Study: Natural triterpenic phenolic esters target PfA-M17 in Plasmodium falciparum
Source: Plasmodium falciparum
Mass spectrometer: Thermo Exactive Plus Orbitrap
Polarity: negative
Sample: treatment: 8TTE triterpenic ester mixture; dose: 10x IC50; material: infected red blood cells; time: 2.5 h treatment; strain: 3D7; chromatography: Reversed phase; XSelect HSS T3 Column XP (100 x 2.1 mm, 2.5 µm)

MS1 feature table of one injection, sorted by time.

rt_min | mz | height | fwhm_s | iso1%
7.87 | 343.018 | 1.1e6 | 5 | 7
7.87 | 206.982 | 7.4e5 | 7 | -
7.88 | 253.008 | 1.4e6 | 7 | 7
7.88 | 268.982 | 1.4e6 | 6 | 4
7.88 | 197.002 | 3.7e5 | 6 | -
7.89 | 171.001 | 6.8e5 | 2 | -
7.89 | 171.009 | 6.5e5 | 4 | -
7.90 | 321.230 | 1.0e6 | 36 | -
7.90 | 287.050 | 7.1e5 | 5 | 11
7.90 | 217.047 | 3.9e5 | 56 | -
7.92 | 272.154 | 4.4e5 | 44 | 15
7.93 | 92.927 | 1.5e6 | 3 | -
7.94 | 147.029 | 8.1e5 | 5 | 5
7.95 | 267.064 | 9.9e5 | 14 | 8
7.95 | 116.928 | 6.2e5 | 71 | -
7.96 | 94.925 | 1.0e6 | 51 | -
7.99 | 160.998 | 1.4e6 | 61 | -
8.00 | 154.927 | 2.7e6 | 35 | -
8.00 | 178.972 | 2.3e6 | 65 | 3
8.00 | 156.924 | 8.5e5 | 34 | -
8.00 | 159.102 | 4.4e5 | 79 | -
8.01 | 237.090 | 6.5e5 | 68 | -
8.01 | 322.169 | 4.5e5 | 38 | -
8.02 | 116.972 | 2.4e6 | 13 | 3
8.02 | 92.927 | 1.5e6 | 9 | -
8.02 | 266.151 | 3.8e5 | 61 | -
8.06 | 246.977 | 4.5e5 | 8 | -
8.07 | 334.032 | 1.6e6 | 7 | 13
8.07 | 211.000 | 6.5e5 | 7 | -
8.10 | 247.092 | 3.7e6 | 5 | 11
8.10 | 118.969 | 9.0e5 | 63 | -
8.10 | 283.069 | 4.5e5 | 5 | 11
8.11 | 116.972 | 2.5e6 | 14 | -
8.11 | 265.048 | 6.1e5 | 5 | 9
8.13 | 110.985 | 1.8e6 | 4 | -
8.13 | 192.987 | 4.0e5 | 8 | -
8.14 | 195.042 | 2.1e6 | 71 | -
8.14 | 194.094 | 1.8e6 | 61 | -
8.14 | 92.927 | 1.6e6 | 4 | -
8.14 | 197.039 | 6.8e5 | 70 | -
8.14 | 168.943 | 5.2e5 | 8 | -
8.14 | 198.974 | 4.1e5 | 62 | -
8.15 | 218.088 | 1.4e6 | 5 | -
8.18 | 92.927 | 1.6e6 | 5 | -
8.18 | 110.985 | 1.4e6 | 4 | -
8.18 | 213.070 | 8.1e5 | 65 | -
8.21 | 196.091 | 6.3e5 | 61 | -
8.24 | 211.073 | 2.4e6 | 65 | -
8.24 | 217.082 | 1.0e6 | 6 | -
8.24 | 253.058 | 4.3e5 | 6 | -
8.29 | 114.895 | 8.7e5 | 6 | -
8.29 | 116.893 | 6.9e5 | 6 | -
8.30 | 116.972 | 2.2e6 | 4 | -
8.31 | 89.024 | 2.4e6 | 2 | -
8.34 | 89.024 | 2.5e6 | 9 | -
8.34 | 116.972 | 2.2e6 | 5 | -
8.34 | 239.058 | 8.0e5 | 6 | 10
8.34 | 285.084 | 5.1e5 | 6 | 15
8.34 | 319.042 | 4.8e5 | 11 | -
8.34 | 261.040 | 3.8e5 | 6 | -
8.35 | 160.061 | 5.7e5 | 6 | 8
8.36 | 162.995 | 4.6e5 | 61 | -
8.37 | 328.057 | 8.9e5 | 6 | 11
8.38 | 325.114 | 1.8e6 | 9 | 14
8.48 | 217.002 | 2.3e6 | 70 | -
8.51 | 267.064 | 4.1e5 | 9 | 10
8.53 | 127.001 | 1.6e6 | 38 | -
8.53 | 150.055 | 3.9e5 | 56 | -
8.55 | 228.159 | 4.3e5 | 72 | -
8.60 | 158.118 | 1.7e6 | 19 | -
8.61 | 116.972 | 1.8e6 | 2 | -
8.62 | 127.001 | 1.7e6 | 22 | -
8.64 | 276.216 | 4.2e5 | 36 | -
8.67 | 158.118 | 2.0e6 | 3 | -
8.68 | 223.019 | 3.9e6 | 61 | -
8.68 | 219.086 | 2.3e6 | 26 | -
8.68 | 200.164 | 1.7e6 | 9 | -
8.68 | 116.972 | 1.6e6 | 17 | -
8.68 | 156.990 | 1.2e6 | 67 | -
8.68 | 216.159 | 6.5e5 | 51 | -
8.68 | 158.081 | 5.6e5 | 58 | -
8.68 | 299.004 | 4.3e5 | 60 | -
8.68 | 171.005 | 4.3e5 | 11 | -
8.69 | 169.047 | 1.1e6 | 32 | -
8.69 | 201.024 | 1.1e6 | 70 | -
8.70 | 185.042 | 3.1e6 | 49 | -
8.70 | 89.024 | 1.9e6 | 2 | -
8.70 | 235.117 | 8.6e5 | 38 | 12
8.70 | 305.021 | 5.0e5 | 52 | -
8.76 | 130.050 | 1.4e6 | 6 | 5
8.77 | 259.021 | 2.0e6 | 12 | 6
8.80 | 230.175 | 4.9e5 | 30 | -
8.83 | 181.008 | 1.1e6 | 30 | 5
8.86 | 218.138 | 3.6e6 | 44 | 11
8.86 | 158.118 | 2.7e6 | 14 | 9
8.86 | 219.086 | 2.6e6 | 14 | -
8.86 | 214.180 | 2.3e6 | 17 | 13
8.86 | 200.164 | 2.2e6 | 13 | -
8.86 | 89.024 | 1.9e6 | 9 | -
8.86 | 159.065 | 1.1e6 | 34 | -
8.86 | 99.006 | 9.7e5 | 30 | -
8.86 | 217.107 | 8.8e5 | 39 | 12
8.86 | 289.031 | 7.3e5 | 21 | 10
8.86 | 155.032 | 6.2e5 | 33 | 8
8.86 | 113.021 | 4.4e5 | 28 | -
8.86 | 87.008 | 3.8e5 | 22 | -
8.89 | 143.990 | 1.7e6 | 2 | -
8.92 | 97.965 | 7.7e5 | 3 | -
8.92 | 119.946 | 6.2e5 | 5 | -
8.93 | 143.991 | 3.2e6 | 5 | -
8.93 | 188.017 | 1.4e6 | 4 | 5
8.93 | 225.993 | 4.2e5 | 13 | -
8.93 | 174.001 | 3.9e5 | 4 | -
8.95 | 159.964 | 5.0e5 | 4 | -
9.00 | 159.964 | 4.9e5 | 5 | -
9.00 | 155.009 | 4.8e5 | 8 | 7
9.04 | 97.965 | 6.1e5 | 7 | -
9.04 | 326.191 | 3.8e5 | 10 | -
9.05 | 143.991 | 2.9e6 | 5 | 3
9.06 | 188.016 | 1.4e6 | 5 | -
9.06 | 119.946 | 4.7e5 | 5 | -
9.09 | 89.024 | 1.2e6 | 4 | -
9.10 | 249.054 | 2.6e6 | 7 | 10
9.12 | 87.008 | 7.3e5 | 5 | -
9.14 | 211.073 | 7.0e5 | 19 | 11
9.14 | 171.027 | 6.5e5 | 18 | -
9.14 | 116.972 | 6.3e5 | 15 | -
9.14 | 158.081 | 4.0e5 | 29 | -
9.15 | 223.019 | 3.0e6 | 18 | 7
9.15 | 185.042 | 2.7e6 | 20 | 7
9.15 | 219.086 | 2.5e6 | 28 | 10
9.15 | 200.164 | 2.5e6 | 30 | -
9.15 | 217.002 | 1.6e6 | 66 | -
9.15 | 89.024 | 1.4e6 | 21 | 3
9.15 | 127.001 | 1.2e6 | 20 | 3
9.15 | 155.001 | 1.1e6 | 20 | 3
9.15 | 100.040 | 1.1e6 | 8 | -
9.15 | 181.008 | 1.0e6 | 17 | -
9.15 | 156.990 | 1.0e6 | 21 | -
9.15 | 178.972 | 9.7e5 | 17 | -
9.15 | 99.006 | 9.5e5 | 19 | -
9.15 | 194.094 | 9.0e5 | 20 | -
9.15 | 195.042 | 7.1e5 | 17 | 8
9.15 | 160.998 | 4.2e5 | 16 | -
9.15 | 237.090 | 4.0e5 | 19 | -
9.16 | 159.065 | 1.1e6 | 28 | 8
9.16 | 87.008 | 1.0e6 | 3 | -
9.19 | 96.969 | 2.2e6 | 17 | -
9.19 | 110.975 | 3.8e5 | 7 | -
9.20 | 184.001 | 2.6e6 | 15 | 3
9.20 | 205.982 | 4.7e5 | 13 | -
9.21 | 87.008 | 1.3e6 | 2 | -
9.21 | 155.032 | 7.4e5 | 20 | -
9.26 | 218.138 | 4.0e6 | 23 | -
9.26 | 121.031 | 4.7e5 | 30 | -
9.28 | 113.021 | 5.5e5 | 18 | -
9.31 | 87.008 | 3.9e6 | 2 | 3
9.31 | 169.011 | 1.5e6 | 8 | 6
9.32 | 322.043 | 4.7e5 | 8 | 12
9.33 | 87.008 | 3.7e6 | 8 | 4
9.36 | 100.040 | 1.3e6 | 11 | -
9.38 | 115.039 | 1.0e6 | 5 | 7
9.41 | 540.051 | 4.4e5 | 9 | -
9.43 | 662.600 | 9.7e5 | 8 | 8
9.45 | 89.024 | 8.9e5 | 4 | -
9.47 | 100.040 | 1.4e6 | 8 | -
9.50 | 218.138 | 3.8e6 | 48 | -
9.53 | 308.124 | 4.2e5 | 8 | 14
9.55 | 364.117 | 4.7e5 | 7 | 12
9.61 | 200.165 | 2.6e6 | 8 | -
9.74 | 200.165 | 2.4e6 | 5 | -
9.81 | 185.042 | 1.6e6 | 13 | -
9.81 | 259.021 | 6.8e5 | 17 | -
9.84 | 158.118 | 3.9e6 | 8 | -
9.88 | 161.045 | 6.0e5 | 7 | 6
9.94 | 158.118 | 3.7e6 | 5 | -
9.99 | 185.042 | 1.5e6 | 4 | -
10.00 | 215.183 | 3.6e6 | 16 | -
10.00 | 200.165 | 2.6e6 | 16 | -
10.06 | 200.165 | 2.7e6 | 5 | -
10.06 | 168.990 | 1.1e6 | 5 | -
10.10 | 230.175 | 1.3e6 | 42 | -
10.11 | 145.050 | 2.1e6 | 8 | 8
10.11 | 227.053 | 4.0e5 | 8 | 8
10.14 | 168.990 | 1.3e6 | 5 | 4
10.16 | 185.042 | 1.4e6 | 7 | -
10.21 | 217.002 | 1.5e6 | 7 | -
10.29 | 158.118 | 3.6e6 | 21 | -
10.41 | 230.175 | 1.7e6 | 18 | -
10.43 | 245.113 | 6.4e5 | 8 | 13
10.44 | 214.185 | 5.6e5 | 15 | 14
10.47 | 352.063 | 6.7e5 | 6 | 10
10.51 | 214.175 | 5.7e5 | 6 | -
10.53 | 230.175 | 1.7e6 | 11 | -
10.59 | 218.138 | 2.3e6 | 22 | -
10.63 | 282.167 | 4.3e5 | 113 | 16
10.64 | 200.165 | 3.5e6 | 78 | -
10.64 | 177.076 | 1.3e6 | 14 | -
10.65 | 218.138 | 2.5e6 | 7 | -
10.65 | 143.034 | 5.6e5 | 6 | 6
10.74 | 223.019 | 2.1e6 | 9 | -
10.74 | 217.001 | 1.9e6 | 25 | -
10.74 | 298.162 | 5.0e5 | 110 | -
10.79 | 218.138 | 2.6e6 | 5 | -
10.79 | 185.042 | 1.7e6 | 106 | -
10.79 | 201.024 | 9.9e5 | 160 | -
10.80 | 217.001 | 1.9e6 | 4 | -
10.84 | 217.001 | 2.0e6 | 3 | 7
10.85 | 177.076 | 3.7e6 | 9 | -
10.85 | 242.175 | 9.0e5 | 81 | -
10.86 | 218.138 | 2.6e6 | 3 | -
10.88 | 275.201 | 1.0e6 | 68 | -
10.88 | 429.368 | 7.0e5 | 50 | 25
10.90 | 214.176 | 8.9e5 | 8 | 25
10.92 | 123.021 | 4.6e5 | 64 | -
10.95 | 310.168 | 9.7e5 | 100 | -
10.95 | 254.175 | 3.8e5 | 46 | -
10.97 | 297.186 | 7.6e5 | 71 | -
10.97 | 277.201 | 6.1e5 | 66 | -
10.98 | 218.138 | 3.2e6 | 8 | -
10.98 | 274.201 | 1.1e6 | 91 | 10
10.98 | 378.186 | 3.9e5 | 103 | -
10.99 | 217.001 | 1.9e6 | 10 | -
10.99 | 390.284 | 1.0e6 | 63 | -
11.00 | 313.079 | 7.7e5 | 8 | 10
11.05 | 214.185 | 6.8e5 | 27 | -
11.06 | 223.019 | 2.2e6 | 31 | -
11.06 | 260.113 | 4.9e5 | 60 | -
11.10 | 373.305 | 9.2e5 | 75 | -
11.10 | 387.285 | 6.9e5 | 66 | -
11.11 | 218.138 | 4.1e6 | 8 | -
11.18 | 209.058 | 1.5e6 | 14 | -
11.21 | 388.269 | 1.5e6 | 48 | 22
11.22 | 209.058 | 1.7e6 | 5 | -
11.23 | 232.118 | 3.8e6 | 24 | -
11.25 | 195.032 | 4.9e5 | 6 | -
11.27 | 234.105 | 2.3e6 | 17 | -
11.28 | 362.049 | 1.9e6 | 6 | 13
11.28 | 369.020 | 5.2e5 | 7 | 12
11.28 | 213.037 | 3.9e5 | 44 | -
11.31 | 232.118 | 4.0e6 | 5 | -
11.32 | 209.058 | 1.9e6 | 3 | -
11.34 | 215.183 | 3.4e6 | 4 | -
11.35 | 216.159 | 2.0e6 | 35 | -
11.36 | 223.019 | 2.1e6 | 9 | -
11.36 | 209.058 | 1.9e6 | 3 | -
11.36 | 147.065 | 4.0e5 | 7 | -
11.39 | 117.055 | 9.4e5 | 15 | 6
11.42 | 234.105 | 2.9e6 | 9 | -
11.42 | 209.058 | 2.1e6 | 2 | -
11.43 | 215.183 | 3.0e6 | 8 | -
11.43 | 262.128 | 1.2e6 | 49 | -
11.43 | 178.079 | 4.3e5 | 69 | -
11.49 | 209.058 | 2.2e6 | 28 | -
11.52 | 219.086 | 1.9e6 | 82 | -
11.52 | 202.107 | 5.9e5 | 62 | -
11.55 | 233.120 | 4.7e5 | 79 | 13
11.58 | 211.055 | 7.1e5 | 51 | -
11.61 | 277.128 | 6.7e5 | 58 | -
11.64 | 208.074 | 5.0e5 | 76 | -
11.71 | 159.065 | 2.6e6 | 8 | 8
11.71 | 241.068 | 4.5e5 | 6 | -
11.73 | 158.024 | 1.8e6 | 7 | -
11.74 | 129.055 | 2.9e6 | 6 | 6
11.74 | 339.038 | 1.7e6 | 8 | 9
11.74 | 237.090 | 8.8e5 | 16 | -
11.74 | 211.058 | 4.3e5 | 7 | -
11.75 | 218.102 | 1.9e6 | 3 | -
11.77 | 114.092 | 1.1e6 | 50 | -
11.77 | 201.168 | 5.2e5 | 39 | -
11.78 | 218.102 | 2.6e6 | 3 | 10
11.82 | 122.024 | 6.2e5 | 6 | 7
11.87 | 219.142 | 7.7e5 | 62 | 8
11.87 | 389.300 | 4.4e5 | 49 | -
11.89 | 183.026 | 3.8e5 | 17 | -
11.97 | 130.943 | 1.4e6 | 19 | -
11.98 | 116.928 | 1.6e6 | 24 | -
11.98 | 352.157 | 6.9e5 | 9 | 11
12.01 | 261.133 | 3.6e6 | 14 | -
12.01 | 197.078 | 3.5e6 | 8 | -
12.01 | 346.054 | 3.3e6 | 6 | 12
12.01 | 174.898 | 1.6e6 | 5 | -
12.01 | 245.033 | 3.9e5 | 47 | -
12.02 | 172.900 | 1.5e6 | 8 | -
12.04 | 261.133 | 3.4e6 | 52 | 13
12.07 | 232.118 | 3.2e6 | 21 | -
12.07 | 230.175 | 3.2e6 | 76 | -
12.07 | 209.040 | 4.5e5 | 33 | -
12.07 | 245.194 | 4.1e5 | 17 | -
12.08 | 251.050 | 1.3e6 | 36 | 10
12.08 | 185.021 | 4.4e5 | 55 | -
12.10 | 235.117 | 1.1e6 | 245 | -
12.10 | 246.133 | 4.0e5 | 142 | -
12.11 | 244.190 | 3.0e6 | 19 | -
12.11 | 217.107 | 1.3e6 | 231 | -
12.12 | 488.234 | 8.6e5 | 6 | 18
12.12 | 279.081 | 7.3e5 | 30 | -
12.13 | 270.170 | 7.5e5 | 453 | -
12.17 | 171.065 | 5.5e5 | 22 | 8
12.21 | 121.029 | 1.9e6 | 6 | 7
12.21 | 181.071 | 5.1e5 | 211 | -
12.23 | 234.133 | 2.4e6 | 100 | 11
12.23 | 114.092 | 1.1e6 | 16 | -
12.26 | 174.112 | 9.8e5 | 131 | -
12.27 | 343.039 | 4.9e5 | 5 | 9
12.29 | 141.055 | 1.1e6 | 11 | 10
12.31 | 246.170 | 3.9e6 | 33 | 13
12.31 | 149.062 | 6.5e5 | 50 | -
12.31 | 152.071 | 5.4e5 | 5 | 8
12.31 | 247.117 | 4.3e5 | 58 | -
12.32 | 262.164 | 1.4e6 | 49 | 14
12.32 | 276.216 | 6.6e5 | 37 | 15
12.36 | 294.253 | 6.3e5 | 12 | -
12.37 | 259.021 | 7.4e5 | 6 | 9
12.42 | 185.006 | 9.8e5 | 6 | -
12.42 | 124.985 | 3.8e5 | 6 | -
12.43 | 213.037 | 9.1e5 | 6 | 8
12.43 | 207.013 | 5.4e5 | 5 | -
12.46 | 248.031 | 9.0e5 | 5 | -
12.49 | 229.191 | 2.3e6 | 55 | 13
12.50 | 289.212 | 2.7e6 | 73 | -
12.50 | 263.148 | 1.1e6 | 57 | -
12.50 | 317.243 | 7.4e5 | 48 | 19
12.52 | 161.081 | 4.5e5 | 22 | -
12.56 | 177.076 | 2.9e6 | 3 | -
12.56 | 199.021 | 1.2e6 | 5 | 6
12.56 | 227.053 | 7.1e5 | 5 | 9
12.61 | 158.118 | 4.1e6 | 4 | -
12.61 | 192.095 | 2.8e6 | 3 | -
12.62 | 245.138 | 7.5e5 | 58 | -
12.63 | 191.087 | 5.3e5 | 9 | -
12.66 | 138.055 | 2.3e6 | 2 | -
12.67 | 244.190 | 3.3e6 | 26 | 16
12.67 | 177.076 | 3.2e6 | 9 | -
12.68 | 191.088 | 7.1e5 | 6 | 8
12.68 | 332.206 | 4.6e5 | 75 | 20
12.69 | 182.045 | 1.3e6 | 5 | 10
12.69 | 123.032 | 5.4e5 | 5 | -
12.71 | 191.095 | 5.2e5 | 5 | -
12.72 | 343.258 | 5.5e5 | 9 | 20
12.72 | 247.128 | 4.0e5 | 31 | -
12.73 | 192.095 | 3.9e6 | 8 | 4
12.75 | 171.065 | 4.9e5 | 40 | -
12.77 | 177.076 | 3.1e6 | 21 | -
12.77 | 215.183 | 2.8e6 | 25 | -
12.77 | 247.056 | 1.5e6 | 6 | 11
12.77 | 212.128 | 7.7e5 | 8 | 12
12.77 | 191.096 | 5.4e5 | 2 | -
12.77 | 152.071 | 4.3e5 | 6 | -
12.78 | 304.077 | 5.1e5 | 7 | -
12.79 | 345.274 | 4.6e5 | 161 | 27
12.80 | 285.253 | 3.8e5 | 27 | -
12.82 | 275.087 | 1.3e6 | 6 | 11
12.84 | 261.071 | 1.1e6 | 10 | 9
12.90 | 268.190 | 5.2e5 | 67 | -
12.90 | 300.216 | 4.9e5 | 18 | 17
12.93 | 247.056 | 8.6e5 | 6 | 10
12.94 | 310.198 | 6.5e5 | 16 | -
12.95 | 115.039 | 6.3e5 | 23 | -
12.96 | 238.084 | 4.6e5 | 20 | -
12.97 | 258.206 | 4.1e6 | 27 | -
12.98 | 141.055 | 1.6e6 | 14 | -
12.98 | 280.130 | 6.6e5 | 45 | -
12.98 | 290.159 | 5.9e5 | 68 | -
13.00 | 262.128 | 1.3e6 | 25 | 14
13.00 | 259.209 | 6.4e5 | 27 | 8
13.01 | 202.107 | 2.8e6 | 17 | 11
13.01 | 304.175 | 2.1e6 | 67 | 17
13.01 | 157.050 | 1.1e6 | 16 | 9
13.02 | 131.034 | 2.1e6 | 13 | 6
13.02 | 290.213 | 1.1e6 | 24 | -
13.02 | 147.065 | 9.4e5 | 20 | 8
13.04 | 197.017 | 5.3e5 | 6 | -
13.05 | 257.038 | 1.0e6 | 6 | 10
13.06 | 351.078 | 3.7e6 | 5 | 11
13.06 | 373.059 | 1.2e6 | 5 | 11
13.06 | 158.009 | 5.8e5 | 5 | -
13.06 | 176.032 | 4.7e5 | 5 | -
13.06 | 115.003 | 4.0e5 | 7 | -
13.08 | 303.191 | 3.9e5 | 7 | 20
13.09 | 219.086 | 7.3e5 | 11 | -
13.10 | 175.039 | 4.9e5 | 5 | -
13.10 | 175.032 | 4.6e5 | 3 | -
13.12 | 117.055 | 1.7e6 | 21 | -
13.13 | 633.123 | 1.1e6 | 9 | 24
13.13 | 306.065 | 8.7e5 | 6 | 25
13.14 | 230.175 | 2.8e6 | 6 | -
13.14 | 917.216 | 3.9e5 | 5 | 66
13.15 | 159.065 | 2.6e6 | 9 | -
13.16 | 232.154 | 3.5e6 | 7 | -
13.16 | 240.159 | 8.5e5 | 8 | 14
13.16 | 161.045 | 7.3e5 | 7 | 8
13.17 | 145.086 | 3.0e6 | 3 | 8
13.17 | 133.013 | 2.6e6 | 2 | -
13.19 | 145.086 | 3.1e6 | 3 | -
13.19 | 159.065 | 2.8e6 | 4 | 8
13.20 | 338.065 | 2.5e6 | 5 | 10
13.20 | 154.086 | 1.1e6 | 72 | -
13.22 | 174.956 | 1.4e6 | 10 | -
13.25 | 354.059 | 1.9e6 | 6 | 10
